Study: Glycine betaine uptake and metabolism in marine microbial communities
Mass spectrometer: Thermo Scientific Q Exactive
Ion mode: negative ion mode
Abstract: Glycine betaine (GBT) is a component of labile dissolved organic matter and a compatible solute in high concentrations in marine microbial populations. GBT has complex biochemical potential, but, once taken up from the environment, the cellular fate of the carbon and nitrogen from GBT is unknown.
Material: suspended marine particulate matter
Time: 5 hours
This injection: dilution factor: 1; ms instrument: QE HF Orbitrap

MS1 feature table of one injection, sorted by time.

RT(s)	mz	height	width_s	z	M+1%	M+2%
707	171.0666	5.0e5	7	-	-	-
707	159.0666	4.7e5	7	-	-	-
707	149.0458	1.8e5	9	-	-	-
707	177.0773	1.6e5	10	-	-	-
707	137.0345	1.4e5	12	-	-	-
708	102.0548	1.0e6	11	-	-	-
708	186.0250	2.6e5	13	-	-	-
708	226.0179	1.9e5	14	-	-	-
708	138.0662	1.3e5	10	-	-	-
708	155.0581	9.1e4	8	-	-	-
709	500.2021	6.0e5	8	-	-	-
709	157.0509	4.7e5	6	-	-	-
709	161.0447	3.1e5	15	-	-	-
709	87.0075	2.4e5	28	-	-	-
709	112.9980	1.8e5	53	-	-	-
709	187.0615	1.7e5	9	-	-	-
709	85.0282	1.7e5	22	-	-	-
709	315.0805	1.3e5	7	-	-	-
709	194.9960	1.1e5	5	-	-	-
710	171.1381	1.7e5	32	-	-	-
710	199.1696	1.3e5	21	-	-	-
710	100.0392	9.0e4	8	-	-	-
710	60.8694	7.8e5	23	-	-	-
710	168.0269	5.0e5	16	-	-	-
711	61.0269	2.9e5	10	-	-	-
711	211.0370	2.2e5	11	-	-	-
711	173.0457	1.6e5	13	-	-	-
712	416.1448	6.7e5	9	-	-	-
712	341.1086	3.8e5	9	-	-	-
712	184.0619	1.6e5	10	-	-	-
712	225.0885	1.6e5	7	-	-	-
713	375.1307	1.6e5	15	-	-	-
713	375.1181	1.2e5	15	-	-	-
713	164.0343	9.0e4	16	-	-	-
714	352.1457	5.9e5	12	-	-	-
714	76.9901	2.0e5	116	-	-	-
714	389.1257	1.9e5	10	-	-	-
714	108.0554	1.2e5	10	-	-	-
714	129.0180	9.1e4	8	-	-	-
716	61.0360	3.0e5	7	-	-	-
